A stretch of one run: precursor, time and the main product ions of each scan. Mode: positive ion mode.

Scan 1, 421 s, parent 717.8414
-----
276.8856 : 14
278.8839 : 30
292.8810 : 20
294.8788 : 49
296.8762 : 21
376.9503 : 19
378.9478 : 42
380.9457 : 15
715.8431 : 60
717.8416 : 100
-----

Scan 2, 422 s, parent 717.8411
-----
278.8834 : 31
292.8805 : 21
294.8786 : 44
296.8768 : 18
376.9498 : 18
378.9473 : 42
380.9457 : 18
405.9578 : 14
715.8420 : 60
717.8403 : 100
-----

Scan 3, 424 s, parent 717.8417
-----
278.8832 : 32
292.8808 : 20
294.8788 : 52
296.8767 : 20
376.9495 : 18
378.9470 : 43
380.9453 : 17
405.9581 : 14
715.8430 : 57
717.8406 : 100
-----

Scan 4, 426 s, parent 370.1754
-----
105.0704 : 7
121.1014 : 5
185.1335 : 6
244.0643 : 8
256.1694 : 17
258.1853 : 64
259.1892 : 10
338.1427 : 100
339.1457 : 14
370.1771 : 11
-----

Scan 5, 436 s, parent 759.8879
-----
276.8863 : 22
278.8837 : 45
280.8814 : 18
335.9601 : 37
337.9572 : 83
339.9552 : 29
422.9373 : 31
464.0007 : 21
757.8892 : 62
759.8870 : 100
-----

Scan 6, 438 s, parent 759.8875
-----
276.8858 : 22
278.8838 : 49
280.8818 : 17
335.9599 : 38
337.9570 : 92
339.9554 : 34
422.9380 : 31
464.0006 : 20
757.8896 : 72
759.8879 : 100
-----

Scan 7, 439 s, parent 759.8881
-----
276.8859 : 19
278.8837 : 46
280.8819 : 19
335.9593 : 40
337.9574 : 86
339.9550 : 32
422.9374 : 26
464.0013 : 20
757.8895 : 69
759.8875 : 100
-----

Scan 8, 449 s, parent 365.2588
-----
150.0910 : 31
244.1695 : 25
251.9657 : 29
268.9679 : 25
270.1850 : 31
276.8861 : 58
278.8839 : 90
286.2168 : 54
334.1841 : 32
365.2588 : 100
-----

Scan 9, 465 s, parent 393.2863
-----
93.0698 : 5
107.0855 : 10
109.1014 : 12
121.0651 : 8
121.1009 : 6
123.0801 : 5
145.1003 : 6
163.1118 : 7
391.2694 : 10
393.2855 : 100
-----

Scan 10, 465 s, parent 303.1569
-----
107.0855 : 4
165.0658 : 9
216.1745 : 7
244.1693 : 100
245.1722 : 15
286.1802 : 22
287.1838 : 5
301.1905 : 6
301.2274 : 20
303.1557 : 26
-----

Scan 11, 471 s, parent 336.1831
-----
136.0757 : 7
242.1537 : 31
244.1694 : 18
256.1697 : 31
272.2009 : 48
273.2046 : 8
284.1646 : 7
302.1748 : 100
303.1779 : 21
334.1997 : 7
-----

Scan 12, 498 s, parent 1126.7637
-----
376.2590 : 100
377.2622 : 23
378.2651 : 3
394.2702 : 3
751.5114 : 26
752.5143 : 12
753.5171 : 3
-----

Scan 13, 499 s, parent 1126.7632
-----
376.2591 : 100
377.2624 : 23
378.2653 : 3
394.2699 : 4
751.5112 : 26
752.5144 : 12
753.5174 : 3
-----

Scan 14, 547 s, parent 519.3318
-----
86.0966 : 6
124.9993 : 7
184.0728 : 100
185.0755 : 6
375.2670 : 8
393.2785 : 23
394.2823 : 7
411.2893 : 11
423.2905 : 5
441.2995 : 18
-----

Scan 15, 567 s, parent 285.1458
-----
285.1458 : 100
-----

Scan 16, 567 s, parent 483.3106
-----
104.1068 : 18
184.0735 : 10
393.2783 : 9
405.2784 : 13
423.2889 : 19
465.3012 : 9
480.3083 : 9
480.3437 : 17
481.3465 : 9
483.3105 : 100
-----

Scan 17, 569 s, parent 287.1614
-----
285.1459 : 23
287.1613 : 100
-----

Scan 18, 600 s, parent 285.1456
-----
285.1459 : 100
-----

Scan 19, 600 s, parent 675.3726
-----
231.1378 : 20
245.1531 : 36
413.2155 : 21
422.2214 : 38
422.7233 : 23
544.2941 : 100
544.7961 : 70
545.2977 : 32
545.7991 : 10
581.2791 : 10
-----

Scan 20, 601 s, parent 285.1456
-----
285.1457 : 100
-----

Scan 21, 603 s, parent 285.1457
-----
285.1457 : 100
-----

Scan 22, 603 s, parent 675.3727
-----
231.1374 : 18
245.1530 : 36
413.2160 : 22
413.7160 : 12
422.2211 : 42
422.7222 : 22
431.2272 : 10
544.2944 : 100
544.7964 : 72
545.2977 : 27
-----

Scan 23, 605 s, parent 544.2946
-----
184.0729 : 2
231.1371 : 5
263.1635 : 10
264.1673 : 2
280.1900 : 2
285.1453 : 100
286.1490 : 4
303.1559 : 16
544.2941 : 2
-----

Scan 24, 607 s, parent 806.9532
-----
413.2156 : 43
413.7166 : 23
422.2203 : 84
422.7224 : 43
431.2260 : 24
544.2933 : 100
544.7953 : 73
545.2968 : 31
675.3718 : 33
675.8737 : 28
-----

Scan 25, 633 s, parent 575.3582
-----
124.9993 : 9
184.0730 : 100
185.0769 : 8
389.2840 : 19
391.2995 : 6
407.2938 : 17
408.2982 : 8
437.3059 : 6
572.3712 : 21
573.3735 : 12
-----

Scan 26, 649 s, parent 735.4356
-----
215.0938 : 13
216.1010 : 14
243.1240 : 8
334.2162 : 20
335.2214 : 7
351.2189 : 5
365.1348 : 11
368.2217 : 100
369.2242 : 27
373.2335 : 4
-----

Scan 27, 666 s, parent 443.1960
-----
277.1409 : 5
443.1959 : 100
-----

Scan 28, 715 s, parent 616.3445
-----
336.2360 : 14
360.2715 : 5
380.2254 : 11
398.2365 : 20
399.2389 : 6
404.2625 : 6
422.2723 : 12
580.3252 : 5
598.3348 : 6
616.3432 : 100
-----

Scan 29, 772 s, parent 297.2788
-----
95.0856 : 6
270.1854 : 6
297.2786 : 100
-----

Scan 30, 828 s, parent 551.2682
-----
184.0732 : 6
493.2597 : 6
521.2552 : 17
522.2570 : 7
523.2704 : 5
533.2758 : 24
534.2823 : 10
549.2492 : 61
551.2662 : 100
-----

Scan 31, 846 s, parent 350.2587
-----
95.0859 : 26
165.1281 : 25
239.2364 : 50
313.2741 : 69
317.2467 : 24
348.2537 : 100
350.2608 : 64
-----

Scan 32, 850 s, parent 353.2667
-----
86.0968 : 13
132.1019 : 18
351.2291 : 43
353.2661 : 100
-----

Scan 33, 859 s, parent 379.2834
-----
157.1012 : 7
195.1169 : 6
209.1320 : 6
211.1474 : 3
223.1481 : 4
363.3045 : 33
364.3081 : 6
377.3205 : 4
379.2820 : 100
-----

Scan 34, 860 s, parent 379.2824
-----
157.1002 : 3
363.3037 : 15
364.3083 : 3
377.3194 : 7
379.2810 : 100
-----

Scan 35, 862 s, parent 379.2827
-----
363.3036 : 6
376.3185 : 4
377.3209 : 13
379.2813 : 100
-----

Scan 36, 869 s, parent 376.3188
-----
121.0649 : 14
232.0748 : 6
250.0853 : 12
376.3181 : 100
-----

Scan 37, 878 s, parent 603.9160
-----
104.1071 : 35
184.0733 : 61
299.2116 : 19
449.4000 : 17
531.2395 : 66
550.2597 : 27
559.2336 : 51
591.2606 : 100
603.9163 : 36
-----

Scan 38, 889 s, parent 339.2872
-----
199.9650 : 11
278.8826 : 8
339.2866 : 100
-----

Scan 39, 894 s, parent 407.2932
-----
98.9843 : 76
155.0101 : 100
209.1333 : 5
407.2921 : 20
-----

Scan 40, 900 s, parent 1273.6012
-----
581.2437 : 12
582.2475 : 4
637.3063 : 100
638.3096 : 35
639.2849 : 12
640.2857 : 4
1273.6029 : 12
-----

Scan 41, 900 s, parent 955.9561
-----
525.1805 : 2
581.2437 : 28
582.2476 : 9
583.2505 : 2
637.3065 : 100
638.3099 : 37
639.3130 : 7
640.3166 : 1
-----

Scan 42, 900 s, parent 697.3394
-----
337.0244 : 15
393.0874 : 26
525.1805 : 24
526.1858 : 6
581.2441 : 52
582.2476 : 17
637.3063 : 100
638.3097 : 34
639.3137 : 7
659.2889 : 40
-----

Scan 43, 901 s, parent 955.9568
-----
525.1809 : 2
581.2431 : 27
582.2465 : 9
583.2496 : 2
637.3051 : 100
638.3087 : 37
639.3120 : 8
640.3146 : 1
-----

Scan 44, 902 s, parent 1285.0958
-----
581.2418 : 8
637.3054 : 100
638.3087 : 34
639.3116 : 8
654.3338 : 4
659.2875 : 51
660.2911 : 18
661.2922 : 3
1273.6049 : 7
1274.6066 : 4
-----

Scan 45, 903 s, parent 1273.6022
-----
581.2430 : 12
582.2464 : 4
637.3057 : 100
638.3088 : 35
639.2864 : 8
639.3026 : 8
640.2861 : 3
1273.6025 : 12
-----

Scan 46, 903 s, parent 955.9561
-----
525.1815 : 2
581.2433 : 28
582.2465 : 9
583.2496 : 2
637.3057 : 100
638.3091 : 37
639.3122 : 8
640.3137 : 1
-----

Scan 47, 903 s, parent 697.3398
-----
337.0240 : 16
393.0864 : 27
525.1810 : 22
526.1844 : 6
581.2436 : 50
582.2475 : 14
637.3052 : 100
638.3099 : 32
639.3126 : 7
659.2881 : 44
-----

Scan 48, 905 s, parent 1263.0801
-----
204.0866 : 9
593.2766 : 100
594.2797 : 33
595.2825 : 6
622.0306 : 5
623.2875 : 17
624.2905 : 8
637.3069 : 5
659.2883 : 26
660.2915 : 9
-----

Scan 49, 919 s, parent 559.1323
-----
223.0636 : 7
225.0607 : 5
283.0496 : 4
357.0683 : 4
371.1030 : 3
372.1018 : 3
373.0999 : 11
559.1311 : 100
-----

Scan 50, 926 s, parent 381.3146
-----
69.0704 : 33
81.0703 : 13
111.1168 : 56
157.1011 : 15
211.1484 : 19
251.1795 : 29
253.1946 : 15
269.1895 : 21
363.3044 : 42
381.3119 : 100
-----

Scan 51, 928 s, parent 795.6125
-----
184.0733 : 40
185.0769 : 2
204.0867 : 3
381.2975 : 100
382.3016 : 22
383.3036 : 3
437.3029 : 7
438.3075 : 2
792.5900 : 5
793.5937 : 3
-----

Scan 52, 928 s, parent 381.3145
-----
69.0704 : 30
111.1169 : 70
157.1012 : 15
211.1474 : 19
251.1793 : 28
253.1941 : 18
269.1897 : 23
271.2052 : 16
363.3044 : 44
381.3099 : 100
-----

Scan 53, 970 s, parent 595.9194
-----
89.0598 : 15
133.0861 : 19
147.1171 : 15
177.1121 : 13
587.4062 : 20
587.9106 : 10
593.2779 : 20
593.4405 : 15
593.9452 : 11
595.9203 : 100
-----

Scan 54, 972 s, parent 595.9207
-----
89.0600 : 25
133.0854 : 26
147.1171 : 17
177.1119 : 14
587.4064 : 22
593.2763 : 23
593.4430 : 17
595.9196 : 100
-----

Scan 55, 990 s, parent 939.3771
-----
119.0860 : 3
181.0252 : 3
184.0726 : 5
204.0867 : 5
493.2152 : 3
494.2166 : 5
918.3979 : 8
919.4022 : 2
939.3752 : 100
-----

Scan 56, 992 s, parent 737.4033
-----
115.0870 : 3
184.0733 : 11
321.1830 : 6
325.1404 : 2
337.1780 : 4
339.1933 : 3
439.2092 : 55
440.2126 : 14
441.2164 : 2
737.4032 : 100
-----

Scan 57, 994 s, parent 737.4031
-----
115.0868 : 8
141.0160 : 5
184.0732 : 16
321.1824 : 6
337.1777 : 5
395.3631 : 9
439.2089 : 59
440.2118 : 15
453.3332 : 14
737.4020 : 100
-----

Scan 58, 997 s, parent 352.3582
-----
88.0761 : 4
88.1129 : 5
292.8994 : 3
352.3564 : 100
-----

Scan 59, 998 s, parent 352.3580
-----
88.0754 : 6
88.1123 : 6
292.8980 : 5
352.3570 : 100
-----

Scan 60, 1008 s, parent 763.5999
-----
168.0788 : 5
184.0733 : 100
185.0771 : 8
402.3010 : 9
763.5978 : 14
-----

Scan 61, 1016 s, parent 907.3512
-----
119.0853 : 5
184.0735 : 11
886.3735 : 6
907.3483 : 100
-----

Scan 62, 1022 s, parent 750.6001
-----
86.0969 : 4
115.0866 : 9
184.0733 : 100
185.0763 : 7
301.1414 : 4
413.2670 : 53
414.2698 : 14
747.5739 : 5
748.5775 : 6
750.5901 : 4
-----

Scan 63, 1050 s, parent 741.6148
-----
116.0703 : 30
184.0730 : 43
378.3000 : 8
380.3149 : 71
381.3183 : 17
439.3882 : 11
440.3909 : 4
741.6120 : 100
-----

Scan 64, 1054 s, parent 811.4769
-----
184.0734 : 32
307.1894 : 3
561.3183 : 23
562.3229 : 8
808.6061 : 10
809.6119 : 8
811.4746 : 100
-----

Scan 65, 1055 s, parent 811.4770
-----
135.1168 : 2
184.0734 : 18
307.1899 : 3
539.3371 : 2
561.3184 : 26
562.3223 : 9
563.3247 : 2
808.6069 : 7
809.6098 : 5
811.4744 : 100
-----

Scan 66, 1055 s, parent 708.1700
-----
73.0472 : 10
115.0868 : 31
184.0734 : 16
223.0633 : 8
357.0692 : 9
372.1026 : 11
373.0999 : 14
374.0999 : 13
706.5625 : 12
708.1691 : 100
-----

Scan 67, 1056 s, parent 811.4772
-----
135.1170 : 2
184.0730 : 23
185.0766 : 2
205.1579 : 2
307.1906 : 3
561.3188 : 27
562.3234 : 9
808.6089 : 12
809.6103 : 7
811.4750 : 100
-----

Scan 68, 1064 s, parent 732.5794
-----
115.0866 : 15
184.0733 : 64
446.3485 : 6
730.5612 : 5
732.5759 : 100
-----

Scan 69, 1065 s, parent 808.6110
-----
86.0972 : 4
124.9997 : 4
184.0733 : 100
185.0768 : 7
804.5530 : 3
805.5574 : 7
806.6039 : 7
808.6088 : 34
-----

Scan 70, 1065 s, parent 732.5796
-----
115.0866 : 12
184.0735 : 48
446.3470 : 5
732.5769 : 100
-----

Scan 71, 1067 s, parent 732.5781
-----
115.0869 : 15
184.0734 : 59
732.5779 : 100
-----

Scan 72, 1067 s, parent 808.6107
-----
86.0971 : 3
125.0000 : 3
184.0732 : 100
185.0770 : 7
805.5579 : 3
806.6038 : 8
808.6083 : 25
-----

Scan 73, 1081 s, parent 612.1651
-----
207.0323 : 47
223.0638 : 100
225.0431 : 45
281.0511 : 84
297.0825 : 95
298.0834 : 22
299.0627 : 73
355.0698 : 87
356.0706 : 29
371.1017 : 37
-----

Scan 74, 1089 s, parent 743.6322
-----
116.0707 : 23
184.0737 : 39
260.2372 : 11
380.3158 : 74
381.3194 : 13
439.3882 : 13
560.5041 : 5
722.5599 : 6
723.5621 : 4
743.6286 : 100
-----

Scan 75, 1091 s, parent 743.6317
-----
116.0707 : 26
184.0737 : 31
260.2374 : 8
265.2521 : 6
380.3163 : 79
381.3203 : 19
439.3914 : 11
440.3928 : 5
722.5560 : 6
743.6295 : 100
-----

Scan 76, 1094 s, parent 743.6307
-----
70.0654 : 4
116.0708 : 32
184.0733 : 26
265.2551 : 4
336.3275 : 4
380.3162 : 77
381.3188 : 20
382.3238 : 4
439.3887 : 15
743.6286 : 100
-----

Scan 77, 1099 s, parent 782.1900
-----
73.0471 : 19
184.0733 : 44
281.0510 : 19
355.0695 : 20
356.0702 : 21
357.0680 : 28
371.1008 : 26
372.1025 : 26
373.0989 : 33
782.1880 : 100
-----

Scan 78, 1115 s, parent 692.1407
-----
223.0637 : 10
225.0604 : 9
283.0489 : 8
356.0707 : 7
357.0680 : 10
372.1026 : 7
373.0992 : 11
374.1007 : 8
689.1829 : 9
692.1385 : 100
-----

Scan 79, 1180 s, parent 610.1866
-----
73.0476 : 65
147.0658 : 41
149.0452 : 30
221.0848 : 53
266.9995 : 40
281.0516 : 35
285.0102 : 29
355.0703 : 100
356.0711 : 33
610.1840 : 81
-----

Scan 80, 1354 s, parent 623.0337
-----
393.9690 : 28
475.9934 : 28
540.0059 : 82
558.0175 : 29
623.0312 : 100
-----

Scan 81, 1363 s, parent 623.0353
-----
393.9712 : 34
477.9885 : 38
540.0059 : 94
558.0186 : 32
623.0336 : 100
-----

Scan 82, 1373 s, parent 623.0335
-----
393.9712 : 42
455.9888 : 31
475.9938 : 31
477.9898 : 31
540.0069 : 84
558.0161 : 34
623.0320 : 100
-----

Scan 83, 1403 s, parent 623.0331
-----
477.9894 : 37
540.0057 : 86
558.0174 : 31
623.0323 : 100
-----

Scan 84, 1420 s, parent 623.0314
-----
455.9860 : 40
477.9912 : 32
540.0065 : 80
558.0159 : 34
623.0326 : 100
-----

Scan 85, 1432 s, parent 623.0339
-----
393.9708 : 36
477.9913 : 45
540.0076 : 100
623.0325 : 96
-----

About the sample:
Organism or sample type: Verongula (sponge)
Sample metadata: method: C18 reversed phase, positive ESI, Bruker ImpactII Qq-TOF; extract: dichloromethane-methanol (1:1); material: frozen sponge tissue
Title: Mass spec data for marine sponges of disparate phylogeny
